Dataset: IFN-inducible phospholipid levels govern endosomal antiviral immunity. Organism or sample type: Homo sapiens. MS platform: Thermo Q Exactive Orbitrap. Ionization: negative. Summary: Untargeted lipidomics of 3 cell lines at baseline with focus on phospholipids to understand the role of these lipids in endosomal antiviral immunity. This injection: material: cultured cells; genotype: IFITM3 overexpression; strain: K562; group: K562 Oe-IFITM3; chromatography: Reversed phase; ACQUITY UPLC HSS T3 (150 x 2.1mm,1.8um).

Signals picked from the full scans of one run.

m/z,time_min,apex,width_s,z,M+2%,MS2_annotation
153.103,0.27,3.2e4,9,-,-,
150.067,0.88,4.2e4,19,-,-,
606.077,0.90,3.3e5,7,1,5,
667.067,0.90,5.7e4,6,1,60,
338.068,0.90,3.6e4,7,-,-,
565.050,0.91,1.5e5,7,1,5,
153.103,0.91,3.3e4,43,-,-,
633.130,0.91,3.2e4,5,-,-,
365.056,0.91,3.2e4,3,-,-,
442.999,0.93,1.6e5,4,1,-,
305.070,0.93,1.5e5,9,2,-,
216.854,0.93,8.7e4,5,-,-,
343.073,0.94,2.3e6,8,1,4,
662.104,0.94,1.8e5,5,-,-,
299.084,0.94,1.7e5,8,-,-,
540.055,0.94,9.2e4,7,-,-,
611.147,0.96,5.1e5,9,1,11,
760.081,0.96,9.7e4,5,-,-,
274.851,0.96,9.1e4,5,-,-,
196.895,0.98,5.4e6,6,-,-,
292.924,0.98,4.2e6,5,-,-,
441.051,0.98,3.7e6,5,1,4,
178.884,0.98,3.1e6,6,-,-,
191.020,0.98,1.4e6,5,1,-,Citric acid; C6H8O7 [M-H]-
390.902,0.98,1.2e6,5,-,-,
488.879,0.98,6.7e5,5,-,-,
174.040,0.98,6.5e5,5,-,-,
197.895,0.98,5.6e5,5,1,-,
179.884,0.98,3.4e5,5,1,-,
238.942,0.98,2.7e5,5,-,-,
447.819,0.98,2.4e5,5,-,-,
242.860,0.98,1.6e5,5,-,-,
198.893,0.98,1.6e5,5,-,-,
426.024,0.98,1.3e5,6,-,-,
240.860,0.98,1.3e5,5,-,-,
402.996,0.98,1.2e5,5,-,-,
239.861,0.98,1.1e5,5,-,-,
180.900,0.98,1.1e5,5,-,-,
236.862,0.98,1.0e5,5,-,-,
180.882,0.98,1.0e5,5,-,-,
259.023,0.98,1.0e5,6,-,-,
150.012,0.98,1.0e5,5,-,-,
264.953,0.98,9.9e4,5,-,-,
334.881,0.98,9.8e4,5,-,-,
320.064,0.98,8.9e4,5,-,-,
302.053,0.98,8.8e4,5,-,-,
244.862,0.98,7.9e4,5,-,-,
238.860,0.98,7.3e4,5,-,-,
241.861,0.98,7.1e4,5,-,-,
346.057,0.98,6.5e4,5,-,-,
244.023,0.98,6.2e4,5,-,-,
505.990,0.98,6.2e4,5,-,-,
271.851,0.98,5.7e4,5,-,-,
272.850,0.98,5.4e4,5,-,-,
304.062,0.98,5.4e4,6,-,-,
482.963,0.98,5.1e4,5,-,-,
268.852,0.98,4.7e4,5,-,-,
276.853,0.98,4.2e4,5,-,-,
312.861,0.98,4.0e4,5,-,-,
359.069,0.98,3.8e4,5,-,-,
425.082,0.98,3.6e4,5,-,-,
333.060,0.98,3.6e4,6,-,-,
706.815,0.98,3.5e4,5,-,-,
273.851,0.98,3.4e4,5,-,-,
211.929,0.98,3.3e4,7,-,-,
270.850,0.98,3.3e4,5,-,-,
222.849,0.98,3.2e4,5,-,-,
194.946,1.01,2.5e7,5,-,-,
176.936,1.01,2.1e7,5,-,-,
218.104,1.01,1.9e6,5,-,-,C9H16NO5-
158.925,1.01,1.7e6,4,-,-,
331.073,1.01,1.6e6,4,1,4,
272.090,1.01,3.8e5,4,-,-,
338.990,1.01,1.5e5,5,-,-,
182.861,1.01,1.1e5,6,-,-,
173.082,1.01,9.4e4,4,-,-,
154.974,1.01,8.8e4,5,-,-,
510.861,1.01,8.7e4,5,-,-,
184.985,1.01,7.8e4,5,-,-,
212.850,1.01,4.9e4,6,-,-,
180.856,1.01,4.8e4,6,-,-,
255.093,1.01,4.0e4,7,-,-,
267.073,1.01,3.4e4,4,-,-,
237.092,1.03,6.3e6,4,-,-,
165.837,1.03,1.1e6,5,-,-,
163.840,1.03,1.1e6,5,-,-,
216.929,1.03,1.1e6,4,-,-,
198.918,1.03,4.2e5,4,-,-,
164.839,1.03,3.9e5,4,-,-,
167.834,1.03,3.5e5,5,-,-,
154.928,1.05,3.2e6,5,-,-,
156.925,1.05,1.1e6,4,-,-,
338.938,1.07,3.9e6,4,-,-,
420.942,1.07,3.1e6,4,-,-,
178.972,1.07,1.3e6,16,-,-,
258.914,1.07,1.3e6,4,-,-,
644.906,1.07,1.3e6,6,-,-,
488.929,1.07,1.1e6,5,-,-,
340.918,1.07,1.0e6,4,-,-,
422.921,1.07,8.4e5,6,-,-,
316.873,1.07,4.9e5,6,-,-,
176.928,1.07,2.4e5,8,-,-,
362.983,1.09,1.0e7,6,1,32,
444.986,1.09,9.6e6,6,1,30,
526.990,1.09,8.5e6,6,1,28,
280.979,1.09,5.5e6,5,-,-,
512.974,1.09,3.8e6,5,1,30,
430.970,1.09,3.1e6,6,-,-,
666.952,1.09,3.1e6,4,-,-,
584.949,1.09,3.0e6,5,-,-,
348.967,1.09,2.9e6,6,-,-,
502.945,1.09,2.8e6,5,-,-,
748.956,1.09,2.3e6,4,-,-,
364.962,1.09,2.3e6,12,-,-,
830.959,1.09,1.8e6,4,-,-,
282.976,1.09,1.7e6,5,-,-,
504.942,1.09,1.7e6,5,-,-,
198.975,1.09,1.6e6,5,-,-,
266.964,1.09,1.5e6,5,-,-,
652.936,1.09,1.4e6,4,-,-,
750.953,1.09,1.3e6,4,-,-,
912.962,1.09,1.0e6,4,-,-,
350.964,1.09,9.9e5,4,-,-,
432.968,1.09,9.9e5,5,-,-,
816.943,1.09,9.1e5,4,-,-,
498.958,1.09,7.8e5,5,-,-,
898.946,1.09,7.8e5,4,-,-,
260.976,1.09,5.5e5,13,-,-,
416.955,1.09,4.7e5,5,-,-,
200.972,1.09,4.4e5,5,-,-,
582.960,1.09,3.0e5,5,-,-,
608.993,1.11,7.5e6,5,1,30,
690.997,1.11,6.6e6,5,1,30,
773.000,1.11,4.8e6,5,1,33,
594.977,1.11,3.6e6,5,1,26,
855.004,1.11,3.4e6,5,-,-,
676.981,1.11,3.2e6,6,1,31,
209.004,1.11,3.0e6,10,1,-,
758.984,1.11,2.5e6,6,-,-,
937.007,1.11,2.5e6,5,1,-,
840.987,1.11,2.3e6,5,-,-,
1019.010,1.11,1.8e6,4,1,26,
922.991,1.11,1.7e6,6,1,44,
446.965,1.11,1.7e6,10,-,-,
528.968,1.11,1.3e6,9,-,-,
1004.994,1.11,1.2e6,5,1,-,
706.971,1.11,1.2e6,6,-,-,
624.967,1.11,1.1e6,6,-,-,
870.977,1.11,1.1e6,4,-,-,
857.002,1.11,1.1e6,5,-,-,
542.964,1.11,1.0e6,6,-,-,
788.974,1.11,9.7e5,5,-,-,
1101.013,1.11,9.6e5,5,-,-,
760.982,1.11,8.6e5,6,-,-,
842.985,1.11,7.9e5,5,-,-,
952.980,1.11,7.8e5,5,-,-,
744.969,1.11,7.4e5,5,-,-,
662.965,1.11,7.2e5,8,-,-,
460.960,1.11,7.0e5,6,-,-,
1086.997,1.11,6.9e5,5,-,-,
580.962,1.11,6.3e5,6,-,-,
826.971,1.11,6.1e5,8,-,-,
990.977,1.11,5.3e5,4,-,-,
1183.017,1.11,5.0e5,5,-,-,
610.951,1.11,4.5e5,6,-,-,
790.971,1.11,4.2e5,5,-,-,
626.966,1.11,4.2e5,5,-,-,
378.957,1.11,3.8e5,8,-,-,
1124.976,1.11,3.7e5,5,-,-,
528.948,1.11,3.7e5,8,-,-,
938.965,1.11,3.6e5,6,-,-,
708.971,1.11,3.5e5,5,-,-,
1028.957,1.11,3.0e5,6,-,-,
970.999,1.11,2.7e5,8,-,-,
1110.957,1.11,2.6e5,6,-,-,
806.990,1.11,2.2e5,8,-,-,
387.027,1.13,5.0e7,8,1,2,
469.030,1.13,4.1e7,8,1,4,
551.034,1.13,3.6e7,8,1,4,
305.024,1.13,3.4e7,8,1,2,
633.037,1.13,2.7e7,8,1,4,
715.041,1.13,2.1e7,6,1,5,
537.018,1.13,1.5e7,8,1,4,
223.020,1.13,1.5e7,9,1,1,
373.012,1.13,1.4e7,9,1,3,
455.015,1.13,1.4e7,9,1,3,
619.022,1.13,1.2e7,8,1,4,
701.025,1.13,1.2e7,6,1,5,
797.044,1.13,1.2e7,6,1,6,
291.008,1.13,8.9e6,10,1,2,
879.048,1.13,8.4e6,5,1,8,
783.029,1.13,7.4e6,6,1,8,
865.032,1.13,5.6e6,6,1,7,
649.012,1.13,5.6e6,6,1,9,
567.008,1.13,5.4e6,6,1,7,
731.015,1.13,4.8e6,6,1,11,
961.051,1.13,4.7e6,5,1,8,
485.005,1.13,4.5e6,6,1,9,
947.035,1.13,3.8e6,6,1,-,
813.018,1.13,3.4e6,6,1,-,
